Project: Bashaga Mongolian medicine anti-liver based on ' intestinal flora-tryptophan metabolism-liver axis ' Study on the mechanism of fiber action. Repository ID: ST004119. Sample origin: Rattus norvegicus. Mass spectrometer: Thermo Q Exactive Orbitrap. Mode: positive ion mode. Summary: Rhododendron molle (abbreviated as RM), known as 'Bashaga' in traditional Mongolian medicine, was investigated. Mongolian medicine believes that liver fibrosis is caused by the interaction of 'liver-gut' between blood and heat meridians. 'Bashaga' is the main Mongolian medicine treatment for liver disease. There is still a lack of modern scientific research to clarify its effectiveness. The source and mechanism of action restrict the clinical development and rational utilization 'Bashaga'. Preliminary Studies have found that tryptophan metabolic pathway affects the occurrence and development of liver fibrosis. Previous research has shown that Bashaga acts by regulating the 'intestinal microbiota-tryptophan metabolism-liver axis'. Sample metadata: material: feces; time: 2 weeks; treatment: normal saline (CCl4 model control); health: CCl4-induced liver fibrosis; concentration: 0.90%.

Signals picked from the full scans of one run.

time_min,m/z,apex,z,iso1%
4.28,243.102,2.1e6,-,-
4.28,353.231,1.6e6,-,-
4.28,615.234,1.2e6,1,35
4.28,331.227,7.8e5,-,-
4.28,147.044,6.7e5,-,-
4.28,123.044,5.3e5,-,-
4.28,179.071,4.5e5,-,-
4.28,229.144,4.1e5,-,-
4.28,831.283,4.0e5,-,-
4.28,383.242,2.4e5,-,-
4.28,133.065,2.3e5,-,-
4.28,381.226,2.2e5,-,-
4.28,423.290,2.2e5,-,-
4.28,341.139,1.6e5,-,-
4.31,337.253,1.7e6,-,-
4.31,339.171,1.5e6,-,-
4.31,351.253,1.5e6,-,-
4.31,285.664,1.4e6,-,-
4.31,277.144,1.2e6,-,-
4.31,267.196,1.1e6,-,-
4.31,299.128,7.9e5,-,-
4.31,301.071,7.5e5,-,-
4.31,315.232,7.3e5,1,19
4.31,395.241,7.2e5,-,-
4.31,471.311,6.7e5,1,37
4.31,325.200,5.9e5,-,-
4.31,267.159,5.9e5,-,-
4.31,425.305,5.8e5,-,-
4.31,289.216,4.9e5,-,-
4.31,412.236,4.6e5,-,-
4.31,249.149,4.4e5,-,-
4.31,313.216,4.4e5,-,-
4.31,393.226,4.1e5,-,-
4.31,441.300,4.1e5,-,-
4.31,343.263,4.0e5,-,-
4.31,165.128,3.9e5,-,-
4.31,491.337,3.8e5,-,-
4.31,221.117,3.7e5,-,-
4.31,388.257,3.4e5,-,-
4.31,295.153,3.2e5,-,-
4.31,455.278,3.1e5,-,-
4.31,299.201,3.0e5,-,-
4.31,398.239,3.0e5,-,-
4.31,545.345,2.8e5,-,-
4.31,443.280,2.8e5,-,-
4.31,305.211,2.7e5,-,-
4.31,547.361,2.7e5,-,-
4.31,467.316,2.4e5,-,-
4.31,439.285,2.3e5,-,-
4.31,303.196,1.8e5,-,-
4.35,429.118,2.1e6,-,-
4.35,167.071,2.0e6,-,-
4.35,260.259,1.7e6,-,-
4.35,437.302,1.6e6,1,23
4.35,347.222,1.3e6,-,-
4.35,635.210,1.1e6,1,29
4.35,337.238,1.1e6,1,24
4.35,257.227,8.6e5,-,-
4.35,443.316,7.9e5,1,33
4.35,401.160,7.7e5,-,-
4.35,211.097,6.7e5,-,-
4.35,489.321,5.9e5,1,31
4.35,442.280,5.8e5,-,-
4.35,365.232,5.4e5,-,-
4.35,301.216,5.2e5,-,-
4.35,329.211,4.3e5,-,-
4.35,486.328,2.8e5,-,-
4.35,505.315,2.6e5,-,-
4.35,503.337,2.5e5,-,-
4.35,265.107,2.5e5,-,-
4.35,396.295,2.3e5,-,-
4.35,470.275,2.2e5,-,-
4.35,180.990,1.9e5,-,-
4.35,549.340,1.7e5,-,-
4.35,320.230,1.6e5,-,-
4.35,422.291,1.6e5,-,-
4.35,445.257,1.6e5,-,-
4.39,250.112,1.5e6,-,-
4.39,209.081,1.4e6,-,-
4.39,230.248,1.2e6,-,-
4.39,496.310,7.6e5,-,-
4.39,427.267,5.7e5,-,-
4.39,167.982,2.2e5,-,-
4.42,403.353,1.0e6,-,-
4.42,290.269,8.6e5,-,-
4.42,943.526,8.5e5,-,-
4.42,411.326,5.7e5,-,-
4.42,440.323,3.8e5,-,-
4.42,875.309,2.6e5,-,-
4.46,441.337,1.2e6,1,30
4.46,151.076,1.1e6,-,-
4.46,275.128,9.1e5,-,-
4.46,459.347,6.6e5,-,-
4.46,247.133,6.5e5,-,-
4.46,621.231,4.9e5,1,41
4.46,136.022,4.8e5,-,-
4.46,461.326,4.1e5,-,-
4.46,462.304,2.2e5,-,-
4.46,125.096,2.0e5,-,-
4.46,305.175,1.8e5,-,-
